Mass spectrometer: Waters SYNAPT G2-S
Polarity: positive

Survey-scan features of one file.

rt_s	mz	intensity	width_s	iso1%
49	251.139	2.3e3	7	-
49	250.093	1.6e3	7	-
49	156.102	1.4e3	9	-
49	137.107	1.4e3	10	-
49	223.107	1.1e3	12	-
49	258.170	1.1e3	10	-
49	178.122	9.7e2	18	-
49	221.128	9.1e2	14	-
49	396.237	8.8e2	8	-
49	130.032	6.3e2	12	-
49	111.080	4.9e2	5	-
51	196.133	2.0e3	6	-
51	308.148	2.0e3	14	-
51	271.096	1.7e3	5	-
51	416.299	1.7e3	7	-
51	127.050	1.7e3	22	-
51	176.107	1.5e3	12	-
51	142.068	1.3e3	9	-
51	122.024	1.2e3	11	-
51	231.079	1.1e3	8	-
51	263.139	1.1e3	13	-
51	186.112	1.1e3	10	-
51	555.291	9.3e2	6	-
51	140.034	9.3e2	6	-
51	302.195	8.9e2	5	-
51	200.107	8.3e2	27	-
51	245.128	7.1e2	9	-
51	182.117	6.3e2	20	-
51	294.135	6.2e2	17	-
51	254.152	5.7e2	14	-
51	112.039	4.8e2	7	-
52	169.122	1.9e3	8	-
52	244.028	8.5e2	8	-
52	286.164	8.0e2	11	-
52	397.146	4.8e2	9	-
52	199.144	4.5e2	13	-
53	279.135	1.4e3	14	-
53	195.138	1.2e3	14	-
53	247.107	8.6e2	9	-
53	231.043	8.5e2	14	-
